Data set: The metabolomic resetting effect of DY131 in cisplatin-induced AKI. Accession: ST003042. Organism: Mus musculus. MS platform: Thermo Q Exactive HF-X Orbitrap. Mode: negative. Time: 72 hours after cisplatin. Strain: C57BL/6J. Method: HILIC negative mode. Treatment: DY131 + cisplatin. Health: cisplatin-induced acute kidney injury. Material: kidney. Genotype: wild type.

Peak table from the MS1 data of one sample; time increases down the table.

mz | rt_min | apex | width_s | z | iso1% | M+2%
190.053 | 1.39 | 1.9e5 | 29 | - | - | -
245.029 | 1.39 | 7.2e4 | 4 | - | - | -
928.617 | 1.39 | 6.5e4 | 5 | - | - | -
893.583 | 1.39 | 6.1e4 | 4 | - | - | -
289.067 | 1.41 | 8.1e4 | 7 | - | - | -
920.611 | 1.41 | 7.9e4 | 6 | - | - | -
125.928 | 1.42 | 1.5e5 | 104 | - | - | -
192.033 | 1.42 | 8.7e4 | 10 | - | - | -
272.060 | 1.44 | 1.1e5 | 15 | - | - | -
93.008 | 1.44 | 6.8e4 | 9 | - | - | -
209.030 | 1.44 | 5.1e4 | 9 | - | - | -
238.075 | 1.45 | 2.2e5 | 14 | - | - | -
166.050 | 1.47 | 1.3e5 | 19 | - | - | -
891.593 | 1.47 | 7.2e4 | 22 | - | - | -
875.598 | 1.47 | 6.0e4 | 14 | - | - | -
964.589 | 1.47 | 3.0e4 | 7 | - | - | -
892.608 | 1.48 | 1.6e5 | 33 | - | - | -
258.044 | 1.48 | 1.3e5 | 12 | - | - | -
179.055 | 1.48 | 9.5e4 | 28 | - | - | -
848.581 | 1.48 | 9.4e4 | 7 | - | - | -
278.107 | 1.48 | 7.1e4 | 17 | - | - | -
110.043 | 1.48 | 6.1e4 | 8 | - | - | -
326.188 | 1.48 | 4.0e4 | 6 | - | - | -
107.035 | 1.51 | 5.4e4 | 9 | - | - | -
206.154 | 1.51 | 4.0e4 | 9 | - | - | -
978.572 | 1.51 | 3.7e4 | 5 | - | - | -
228.990 | 1.51 | 3.4e4 | 5 | - | - | -
893.611 | 1.53 | 1.0e5 | 22 | - | - | -
792.577 | 1.53 | 7.5e4 | 10 | - | - | -
357.106 | 1.53 | 6.3e4 | 8 | - | - | -
870.614 | 1.53 | 5.7e4 | 8 | - | - | -
227.014 | 1.53 | 3.0e4 | 11 | - | - | -
476.278 | 1.53 | 2.9e4 | 6 | - | - | -
90.027 | 1.54 | 4.8e4 | 6 | - | - | -
825.583 | 1.54 | 4.7e4 | 9 | - | - | -
451.089 | 1.56 | 6.0e4 | 12 | - | - | -
92.024 | 1.56 | 5.8e4 | 10 | - | - | -
133.001 | 1.57 | 3.4e4 | 5 | - | - | -
296.081 | 1.59 | 1.8e5 | 11 | - | - | -
531.271 | 1.59 | 1.4e5 | 38 | - | - | -
325.183 | 1.60 | 2.0e5 | 116 | - | - | -
178.050 | 1.60 | 1.6e5 | 26 | - | - | -
211.047 | 1.60 | 8.6e4 | 5 | - | - | -
894.617 | 1.60 | 6.5e4 | 21 | - | - | -
103.980 | 1.60 | 5.9e4 | 24 | - | - | -
226.012 | 1.60 | 3.9e4 | 10 | - | - | -
228.018 | 1.60 | 3.3e4 | 9 | - | - | -
213.016 | 1.62 | 7.3e4 | 19 | - | - | -
328.236 | 1.62 | 6.5e4 | 12 | - | - | -
303.232 | 1.63 | 2.4e5 | 9 | - | - | -
736.493 | 1.63 | 2.0e5 | 10 | - | - | -
253.216 | 1.63 | 1.4e5 | 10 | - | - | -
127.002 | 1.63 | 1.1e5 | 18 | - | - | -
105.018 | 1.63 | 7.9e4 | 34 | - | - | -
313.238 | 1.63 | 6.6e4 | 9 | - | - | -
236.105 | 1.63 | 6.2e4 | 16 | - | - | -
301.217 | 1.63 | 5.8e4 | 8 | - | - | -
215.014 | 1.63 | 3.7e4 | 37 | - | - | -
309.170 | 1.65 | 2.0e5 | 14 | - | - | -
83.013 | 1.65 | 1.9e5 | 9 | - | - | -
237.061 | 1.65 | 1.9e5 | 18 | - | - | -
144.029 | 1.65 | 1.4e5 | 16 | - | - | -
121.991 | 1.65 | 1.0e5 | 14 | - | - | -
714.506 | 1.65 | 9.0e4 | 10 | - | - | -
347.025 | 1.65 | 8.8e4 | 9 | - | - | -
219.014 | 1.65 | 8.2e4 | 9 | - | - | -
227.201 | 1.65 | 6.5e4 | 13 | - | - | -
160.024 | 1.65 | 5.7e4 | 36 | - | - | -
162.019 | 1.65 | 5.7e4 | 14 | - | - | -
221.154 | 1.65 | 4.1e4 | 10 | - | - | -
193.071 | 1.65 | 4.0e4 | 5 | - | - | -
149.044 | 1.66 | 2.2e5 | 19 | - | - | -
351.056 | 1.66 | 1.4e5 | 7 | - | - | -
192.033 | 1.66 | 1.2e5 | 10 | - | - | -
154.036 | 1.66 | 1.2e5 | 14 | - | - | -
126.030 | 1.66 | 1.2e5 | 37 | - | - | -
329.176 | 1.66 | 7.6e4 | 5 | - | - | -
199.169 | 1.66 | 7.4e4 | 8 | - | - | -
165.055 | 1.66 | 6.0e4 | 9 | - | - | -
216.014 | 1.66 | 4.5e4 | 5 | - | - | -
339.199 | 1.66 | 4.4e4 | 37 | - | - | -
256.235 | 1.68 | 1.8e5 | 10 | - | - | -
191.019 | 1.68 | 1.8e5 | 25 | - | - | -
373.295 | 1.68 | 1.5e5 | 14 | - | - | -
282.252 | 1.68 | 1.3e5 | 10 | - | - | -
557.279 | 1.68 | 1.2e5 | 27 | - | - | -
217.065 | 1.68 | 9.0e4 | 12 | - | - | -
700.527 | 1.68 | 8.5e4 | 5 | - | - | -
698.512 | 1.68 | 7.0e4 | 10 | - | - | -
209.045 | 1.68 | 7.0e4 | 12 | - | - | -
304.236 | 1.68 | 5.8e4 | 9 | - | - | -
187.133 | 1.69 | 2.0e5 | 13 | - | - | -
293.176 | 1.69 | 1.1e5 | 14 | - | - | -
116.034 | 1.69 | 1.0e5 | 62 | - | - | -
251.016 | 1.69 | 9.1e4 | 7 | - | - | -
242.122 | 1.69 | 5.4e4 | 9 | - | - | -
409.272 | 1.71 | 1.5e5 | 12 | - | - | -
96.959 | 1.71 | 8.8e4 | 24 | - | - | -
214.017 | 1.71 | 8.7e4 | 10 | - | - | -
135.044 | 1.71 | 7.2e4 | 5 | - | - | -
827.597 | 1.71 | 6.6e4 | 34 | - | - | -
245.140 | 1.71 | 6.3e4 | 23 | - | - | -
215.165 | 1.71 | 4.3e4 | 10 | - | - | -
78.918 | 1.72 | 3.9e4 | 25 | - | - | -
908.563 | 1.72 | 3.3e4 | 10 | - | - | -
239.077 | 1.74 | 4.6e4 | 5 | - | - | -
294.046 | 1.75 | 5.4e4 | 10 | - | - | -
278.987 | 1.75 | 3.7e4 | 9 | - | - | -
309.046 | 1.75 | 3.6e4 | 10 | - | - | -
224.059 | 1.77 | 3.3e4 | 11 | - | - | -
216.014 | 1.78 | 2.8e4 | 11 | - | - | -
170.008 | 1.81 | 4.4e4 | 6 | - | - | -
149.985 | 1.81 | 4.3e4 | 9 | - | - | -
233.154 | 1.81 | 2.5e4 | 5 | - | - | -
156.000 | 1.83 | 4.8e4 | 6 | - | - | -
253.031 | 1.83 | 3.9e4 | 6 | - | - | -
878.624 | 1.83 | 2.9e4 | 12 | - | - | -
164.020 | 1.84 | 1.8e5 | 57 | - | - | -
867.592 | 1.84 | 1.8e5 | 53 | - | - | -
122.023 | 1.84 | 6.5e4 | 4 | - | - | -
741.524 | 1.84 | 6.2e4 | 5 | - | - | -
157.122 | 1.86 | 1.5e5 | 75 | - | - | -
93.008 | 1.86 | 6.8e4 | 50 | - | - | -
94.029 | 1.86 | 6.4e4 | 36 | - | - | -
109.941 | 1.86 | 5.6e4 | 10 | - | - | -
838.559 | 1.87 | 7.1e4 | 11 | - | - | -
170.996 | 1.87 | 6.2e4 | 7 | - | - | -
263.043 | 1.87 | 5.3e4 | 6 | - | - | -
331.077 | 1.87 | 4.8e4 | 5 | - | - | -
158.910 | 1.87 | 2.9e4 | 10 | - | - | -
826.595 | 1.89 | 1.2e5 | 72 | - | - | -
184.061 | 1.89 | 1.2e5 | 7 | - | - | -
802.596 | 1.89 | 5.0e4 | 12 | - | - | -
290.063 | 1.89 | 4.5e4 | 7 | - | - | -
310.174 | 1.89 | 2.9e4 | 7 | - | - | -
240.000 | 1.89 | 2.8e4 | 12 | - | - | -
207.024 | 1.90 | 8.2e4 | 20 | - | - | -
329.030 | 1.90 | 4.2e4 | 16 | - | - | -
208.013 | 1.92 | 3.8e4 | 6 | - | - | -
185.081 | 1.92 | 3.1e4 | 10 | - | - | -
298.156 | 1.92 | 2.9e4 | 13 | - | - | -
222.914 | 1.92 | 2.4e4 | 13 | - | - | -
133.049 | 1.93 | 1.4e5 | 19 | - | - | -
173.117 | 1.93 | 3.3e4 | 6 | - | - | -
248.973 | 1.93 | 2.4e4 | 10 | - | - | -
436.077 | 1.93 | 1.8e4 | 8 | - | - | -
768.544 | 1.95 | 1.5e5 | 15 | - | - | -
279.101 | 1.95 | 9.4e4 | 17 | - | - | -
225.149 | 1.95 | 8.3e4 | 52 | - | - | -
187.036 | 1.95 | 7.6e4 | 7 | - | - | -
437.074 | 1.96 | 7.4e4 | 14 | - | - | -
233.154 | 1.96 | 3.0e4 | 7 | - | - | -
213.112 | 1.98 | 5.3e4 | 24 | - | - | -
166.993 | 1.99 | 1.4e5 | 69 | - | - | -
97.039 | 1.99 | 9.8e4 | 14 | - | - | -
874.595 | 1.99 | 5.2e4 | 12 | - | - | -
199.169 | 1.99 | 4.3e4 | 26 | - | - | -
158.081 | 1.99 | 4.0e4 | 24 | - | - | -
265.075 | 1.99 | 3.5e4 | 11 | - | - | -
197.031 | 1.99 | 3.2e4 | 5 | - | - | -
103.980 | 2.01 | 5.7e4 | 53 | - | - | -
172.024 | 2.02 | 4.8e4 | 26 | - | - | -
109.941 | 2.04 | 6.0e4 | 21 | - | - | -
162.040 | 2.04 | 3.8e4 | 8 | - | - | -
219.175 | 2.04 | 1.8e4 | 8 | - | - | -
838.559 | 2.05 | 6.4e4 | 5 | - | - | -
195.086 | 2.05 | 5.4e4 | 7 | - | - | -
153.029 | 2.05 | 2.2e4 | 6 | - | - | -
180.033 | 2.07 | 2.4e5 | 12 | - | - | -
508.275 | 2.07 | 1.4e5 | 46 | - | - | -
770.512 | 2.07 | 8.5e4 | 9 | - | - | -
158.910 | 2.07 | 3.0e4 | 15 | - | - | -
112.050 | 2.08 | 1.9e5 | 25 | - | - | -
250.144 | 2.08 | 2.8e4 | 6 | - | - | -
149.968 | 2.10 | 7.2e4 | 10 | - | - | -
393.049 | 2.10 | 2.5e4 | 8 | - | - | -
775.545 | 2.12 | 3.1e4 | 10 | - | - | -
751.546 | 2.13 | 5.5e4 | 18 | - | - | -
127.014 | 2.13 | 5.3e4 | 34 | - | - | -
725.530 | 2.15 | 4.9e4 | 6 | - | - | -
230.121 | 2.16 | 1.0e5 | 19 | - | - | -
177.980 | 2.16 | 5.9e4 | 12 | - | - | -
228.990 | 2.16 | 3.8e4 | 33 | - | - | -
743.543 | 2.21 | 6.3e4 | 7 | - | - | -
204.069 | 2.22 | 2.1e5 | 22 | - | - | -
215.041 | 2.22 | 1.4e5 | 9 | - | - | -
118.013 | 2.22 | 6.3e4 | 22 | - | - | -
822.565 | 2.22 | 4.3e4 | 11 | - | - | -
172.035 | 2.24 | 2.5e5 | 10 | - | - | -
93.972 | 2.24 | 1.3e5 | 18 | - | - | -
135.044 | 2.24 | 8.5e4 | 44 | - | - | -
238.075 | 2.24 | 4.3e4 | 11 | - | - | -
182.003 | 2.24 | 2.8e4 | 7 | - | - | -
768.545 | 2.25 | 1.8e5 | 4 | - | - | -
130.013 | 2.25 | 1.3e5 | 45 | - | - | -
173.117 | 2.25 | 4.9e4 | 16 | - | - | -
845.610 | 2.27 | 2.5e5 | 42 | - | - | -
80.964 | 2.27 | 1.0e5 | 24 | - | - | -
249.062 | 2.28 | 1.0e5 | 10 | - | - | -
261.025 | 2.28 | 5.4e4 | 15 | - | - | -
